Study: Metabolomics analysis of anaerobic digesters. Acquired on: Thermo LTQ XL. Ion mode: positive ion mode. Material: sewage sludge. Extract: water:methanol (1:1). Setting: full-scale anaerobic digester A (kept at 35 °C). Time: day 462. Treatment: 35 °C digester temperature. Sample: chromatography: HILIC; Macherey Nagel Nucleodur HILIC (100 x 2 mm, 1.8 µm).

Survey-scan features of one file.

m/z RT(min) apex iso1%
308.108 11.93 1.4e4 -
136.940 11.94 3.0e5 -
104.995 11.94 4.6e4 -
366.054 11.94 3.3e4 -
255.017 11.94 1.3e4 -
345.169 11.94 9.9e3 -
308.086 11.95 3.1e4 -
220.941 11.95 2.0e4 -
242.962 11.95 1.3e4 -
156.042 11.95 1.1e4 -
136.940 11.97 2.2e5 -
510.057 11.97 1.1e4 -
64.023 11.97 1.0e4 -
286.121 11.98 3.6e4 -
324.076 11.98 1.8e4 -
164.113 11.98 1.8e4 -
247.129 11.98 1.2e4 -
101.071 12.00 1.7e4 -
114.091 12.00 1.6e4 -
98.919 12.00 1.6e4 -
66.149 12.01 1.4e4 -
289.112 12.03 1.7e4 -
82.945 12.03 1.6e4 -
78.955 12.03 1.1e4 -
286.105 12.04 4.6e4 -
164.106 12.04 2.3e4 -
59.059 12.04 1.5e4 -
146.093 12.06 9.6e3 -
311.095 12.07 1.2e4 -
76.503 12.07 9.2e3 -
288.117 12.09 2.3e4 -
375.250 12.09 1.8e4 -
286.100 12.09 1.4e4 -
120.970 12.09 8.5e3 -
104.990 12.10 6.5e4 -
64.015 12.10 6.0e4 -
96.921 12.10 5.6e4 -
286.106 12.10 4.5e4 -
308.087 12.10 3.3e4 -
76.075 12.10 2.1e4 -
214.083 12.10 1.1e4 -
286.120 12.12 4.2e4 -
308.103 12.12 3.8e4 -
324.060 12.12 1.5e4 -
265.111 12.12 1.3e4 -
594.204 12.13 5.1e4 -
212.086 12.13 3.3e4 -
601.690 12.13 1.6e4 -
65.012 12.13 9.5e3 -
386.073 12.15 3.2e4 -
106.996 12.15 8.9e3 -
326.067 12.16 6.6e4 -
180.894 12.16 1.0e4 -
124.086 12.16 8.4e3 -
268.097 12.18 4.3e4 -
320.094 12.18 1.9e4 -
218.034 12.18 1.6e4 -
286.097 12.18 1.4e4 -
104.996 12.18 1.3e4 -
270.093 12.18 8.2e3 -
82.026 12.19 2.8e4 -
360.958 12.19 2.6e4 -
471.353 12.19 1.4e4 -
611.172 12.19 1.4e4 -
384.025 12.19 1.1e4 -
463.302 12.20 2.6e4 -
593.703 12.20 1.9e4 -
199.039 12.20 1.8e4 -
151.096 12.20 1.2e4 -
391.284 12.20 1.0e4 -
269.099 12.22 1.2e4 -
286.093 12.22 1.0e4 -
220.941 12.23 1.0e4 -
326.066 12.25 6.3e4 -
451.150 12.25 4.4e4 64
601.188 12.25 2.1e4 -
279.159 12.25 1.8e4 -
286.107 12.26 3.9e4 -
308.089 12.26 3.0e4 -
120.964 12.26 2.2e4 -
324.062 12.26 1.9e4 -
324.059 12.26 1.1e4 -
308.113 12.26 8.3e3 -
148.060 12.26 7.9e3 -
80.948 12.29 4.5e4 -
610.178 12.29 2.3e4 -
77.071 12.29 1.4e4 -
286.254 12.29 1.0e4 -
288.117 12.31 2.9e4 -
266.157 12.31 9.0e3 -
106.971 12.31 8.5e3 -
593.201 12.32 2.2e5 -
345.170 12.32 2.8e4 -
459.137 12.32 2.1e4 -
370.294 12.32 1.1e4 -
165.109 12.34 7.2e4 -
479.276 12.34 1.5e4 -
602.188 12.34 1.4e4 -
81.987 12.35 5.2e4 -
289.113 12.35 1.6e4 -
98.918 12.35 1.4e4 -
144.927 12.35 9.4e3 -
268.098 12.37 3.1e4 -
345.170 12.38 3.1e4 -
146.093 12.38 1.3e4 -
128.953 12.38 1.1e4 -
96.921 12.40 3.4e4 -
62.981 12.40 1.6e4 -
131.162 12.40 1.3e4 -
64.022 12.40 1.1e4 -
359.265 12.40 8.6e3 -
90.091 12.40 8.3e3 -
171.149 12.41 4.1e4 -
697.521 12.41 1.9e4 -
277.061 12.41 1.1e4 -
83.060 12.41 1.0e4 -
414.321 12.41 9.7e3 -
450.649 12.43 8.9e4 -
80.948 12.43 3.4e4 -
222.152 12.43 2.0e4 -
346.164 12.43 1.0e4 -
268.103 12.44 3.2e4 -
82.026 12.44 2.6e4 -
118.086 12.44 2.0e4 -
164.105 12.44 1.9e4 -
217.104 12.44 9.8e3 -
199.180 12.44 9.0e3 -
344.167 12.46 3.2e5 -
268.097 12.46 4.1e4 -
288.118 12.46 2.2e4 -
311.095 12.46 1.7e4 -
523.301 12.47 1.1e4 -
131.117 12.47 8.0e3 -
101.071 12.48 2.8e4 -
199.039 12.48 2.6e4 -
420.280 12.48 1.2e4 -
98.918 12.50 1.2e4 -
164.102 12.50 1.0e4 -
268.103 12.51 2.9e4 -
165.109 12.53 7.9e4 -
124.087 12.53 9.6e3 -
81.987 12.54 5.0e4 -
114.091 12.54 1.9e4 -
286.129 12.54 1.4e4 -
452.149 12.54 8.8e3 -
327.070 12.56 1.6e4 -
100.112 12.56 9.2e3 -
74.096 12.57 8.8e4 -
451.153 12.57 3.0e4 -
391.285 12.57 9.8e3 -
458.635 12.59 4.3e4 39
112.895 12.59 1.6e4 -
286.254 12.60 9.2e3 -
449.216 12.62 4.4e4 -
212.086 12.62 3.4e4 -
435.250 12.62 1.5e4 -
324.060 12.62 1.2e4 -
240.015 12.62 8.2e3 -
158.912 12.62 8.0e3 -
288.110 12.65 1.8e5 -
74.096 12.65 1.1e5 -
286.106 12.65 3.5e4 -
384.025 12.65 8.7e3 -
164.106 12.66 3.5e4 -
164.171 12.66 8.8e3 -
324.062 12.69 1.7e4 -
402.047 12.69 1.6e4 -
610.179 12.69 1.1e4 -
287.117 12.71 3.2e5 -
382.028 12.71 2.3e4 -
217.104 12.71 1.4e4 -
101.070 12.72 2.9e4 -
214.083 12.72 1.4e4 -
451.651 12.72 9.5e3 -
268.082 12.72 9.1e3 -
165.109 12.74 1.3e5 10
594.204 12.74 2.9e4 -
308.089 12.74 2.4e4 -
346.163 12.74 1.8e4 -
104.994 12.74 1.4e4 -
286.129 12.74 1.4e4 -
219.097 12.74 1.3e4 -
611.172 12.74 1.0e4 -
187.998 12.74 9.2e3 -
286.121 12.75 4.5e4 -
258.110 12.75 1.5e4 -
96.921 12.77 2.7e4 -
82.026 12.78 1.9e4 -
269.100 12.78 1.3e4 -
61.047 12.78 9.9e3 -
364.091 12.80 4.5e4 -
101.071 12.80 3.3e4 -
204.141 12.80 2.9e4 -
507.328 12.80 1.5e4 -
593.702 12.80 1.1e4 -
268.083 12.80 8.0e3 -
268.098 12.81 3.9e4 -
288.202 12.81 2.2e4 -
80.993 12.81 1.7e4 -
479.276 12.81 1.5e4 -
194.617 12.81 1.1e4 -
391.284 12.82 1.1e4 -
384.024 12.82 7.9e3 -
165.109 12.84 1.3e5 -
104.107 12.84 3.0e4 -
451.646 12.84 1.3e4 -
261.130 12.84 9.1e3 -
164.118 12.84 9.0e3 -
193.141 12.84 8.1e3 -
158.996 12.85 4.5e4 -
170.128 12.85 3.1e4 -
286.122 12.88 3.3e4 -
59.059 12.88 3.0e4 -
309.098 12.90 1.3e5 -
325.073 12.90 8.0e4 -
286.127 12.90 1.6e4 -
98.919 12.90 1.5e4 -
242.088 12.90 1.5e4 -
305.157 12.90 1.1e4 -
193.144 12.90 8.4e3 -
168.122 12.90 8.2e3 -
326.067 12.91 5.9e4 -
286.107 12.91 3.6e4 -
308.105 12.91 1.7e4 -
294.929 12.91 8.0e3 -
122.964 12.93 2.0e4 -
523.302 12.93 1.1e4 -
419.276 12.94 3.4e4 -
268.102 12.94 2.7e4 -
214.084 12.94 9.2e3 -
241.049 12.96 8.3e3 -
150.094 12.97 1.6e4 -
286.044 12.99 8.9e3 -
344.985 13.00 1.4e4 -
118.086 13.02 2.1e4 -
132.101 13.02 8.2e3 -
80.948 13.03 1.9e4 -
289.113 13.03 1.8e4 -
146.093 13.03 1.6e4 -
81.988 13.05 4.1e4 -
464.305 13.05 9.3e3 -
286.183 13.05 7.9e3 -
74.096 13.06 1.3e5 -
324.076 13.06 1.0e4 -
420.280 13.06 9.8e3 -
165.109 13.08 2.0e5 -
382.028 13.08 1.8e4 -
386.073 13.09 1.5e4 -
286.102 13.09 1.4e4 -
192.141 13.11 1.3e5 -
101.070 13.11 3.1e4 -
286.128 13.11 1.6e4 -
80.993 13.11 1.3e4 -
261.130 13.11 1.1e4 -
402.046 13.11 1.1e4 -
375.251 13.11 9.9e3 -
294.928 13.11 9.9e3 -
151.096 13.11 8.7e3 -
178.125 13.12 6.0e4 -
288.117 13.12 2.3e4 -
286.098 13.12 1.4e4 -
594.203 13.14 1.0e4 -
123.091 13.15 2.8e5 -
81.987 13.15 3.6e4 -
207.159 13.15 1.0e4 -
242.087 13.16 2.6e4 -
268.103 13.16 2.5e4 -
406.071 13.16 1.1e4 -
217.104 13.16 1.0e4 -
176.139 13.18 2.0e4 -
166.112 13.18 1.5e4 -
346.163 13.18 1.1e4 -
82.026 13.19 1.7e4 -
112.895 13.19 1.7e4 -
345.170 13.19 9.7e3 -
286.107 13.21 2.9e4 -
98.918 13.21 1.2e4 -
243.287 13.21 9.5e3 -
305.156 13.21 8.9e3 -
130.159 13.22 1.8e5 -
326.068 13.22 4.8e4 -
61.047 13.22 1.0e4 -
286.130 13.22 1.0e4 -
118.086 13.24 2.7e4 -
136.940 13.25 1.5e5 -
88.075 13.27 1.1e5 -
83.060 13.27 8.7e3 -
268.096 13.28 3.8e4 -
284.084 13.28 1.1e4 -
193.145 13.28 9.2e3 -
204.141 13.30 2.5e4 -
112.896 13.30 1.2e4 -
104.107 13.31 2.5e4 -
463.302 13.31 2.5e4 -
98.975 13.31 1.3e4 -
180.978 13.33 2.7e5 4
286.099 13.34 1.3e4 -
458.347 13.34 1.0e4 -
240.015 13.36 3.4e4 -
66.149 13.36 1.2e4 -
278.955 13.37 6.1e4 12
370.295 13.37 1.5e4 -
240.999 13.39 1.2e5 -
436.944 13.39 1.2e4 -
164.096 13.39 1.2e4 -
193.142 13.39 9.5e3 -
200.027 13.40 3.2e4 -
268.098 13.40 2.8e4 -
59.059 13.40 2.7e4 -
200.018 13.40 2.7e4 -
164.117 13.40 2.2e4 -
308.101 13.40 1.0e4 -
180.978 13.42 3.6e5 -
131.117 13.42 5.0e4 -
138.938 13.42 1.1e4 -
158.996 13.43 2.6e5 4
222.005 13.43 9.1e4 -
164.119 13.43 1.8e4 -
192.544 13.43 1.3e4 -
164.106 13.46 9.0e4 -
298.994 13.46 1.1e4 -
168.122 13.46 7.8e3 -
158.012 13.48 1.4e5 -
114.091 13.48 1.2e4 -
414.321 13.48 1.1e4 -
199.180 13.48 9.5e3 -
165.109 13.49 3.1e5 6
158.996 13.49 2.8e5 -
98.975 13.49 2.7e4 -
164.171 13.49 1.9e4 -
206.059 13.49 9.5e3 -
177.007 13.51 9.9e3 -
479.277 13.52 1.3e4 -
326.067 13.54 2.7e4 -
202.019 13.54 1.1e4 -
320.094 13.54 1.1e4 -
256.951 13.54 1.1e4 -
197.960 13.55 9.4e3 -
464.308 13.55 8.6e3 -
123.091 13.56 2.9e5 3
98.975 13.56 3.1e4 -
164.080 13.56 1.2e4 -
286.106 13.58 2.2e4 -
158.986 13.58 2.1e4 -
200.042 13.58 1.2e4 -
262.041 13.58 9.7e3 -
223.009 13.58 8.0e3 -
166.106 13.59 2.0e5 -
146.094 13.59 1.8e4 -
138.938 13.59 1.4e4 -
81.520 13.59 9.9e3 -
165.109 13.61 2.9e5 -
197.955 13.61 1.4e4 -
218.996 13.61 1.3e4 -
382.028 13.61 9.4e3 -
261.130 13.61 9.0e3 -
139.991 13.64 9.2e3 -
384.082 13.65 4.3e4 -
98.975 13.65 3.0e4 -
79.990 13.65 1.7e4 -
90.525 13.65 1.0e4 -
83.060 13.65 8.7e3 -
326.068 13.67 2.3e4 -
114.091 13.67 2.0e4 -
158.996 13.68 3.4e5 -
165.107 13.68 1.7e4 -
523.303 13.68 1.1e4 -
420.279 13.68 1.1e4 -
256.948 13.68 1.0e4 -
200.014 13.68 9.9e3 -
164.129 13.68 9.5e3 -
286.098 13.68 8.8e3 -
270.094 13.68 8.5e3 -
200.019 13.70 2.9e4 -
286.106 13.70 2.1e4 -
286.108 13.70 2.0e4 -
358.012 13.70 9.7e3 -
200.042 13.71 9.1e3 -
123.091 13.73 3.1e5 -
164.106 13.74 7.9e4 -
146.093 13.74 3.0e4 -
164.100 13.74 1.9e4 -
260.196 13.76 2.6e4 -
131.162 13.76 1.4e4 -
420.970 13.76 1.4e4 -
267.171 13.76 8.5e3 -
98.919 13.76 8.4e3 -
81.987 13.77 5.0e4 -
105.042 13.77 3.9e4 -
274.187 13.77 1.9e4 -
286.123 13.77 1.8e4 -
65.019 13.77 1.8e4 -
185.021 13.77 1.1e4 -
168.122 13.77 1.0e4 -
320.094 13.77 9.3e3 -
114.091 13.79 1.2e4 -
164.093 13.79 9.1e3 -
80.948 13.79 8.5e3 -
88.075 13.80 1.3e5 -
90.525 13.80 1.1e4 -
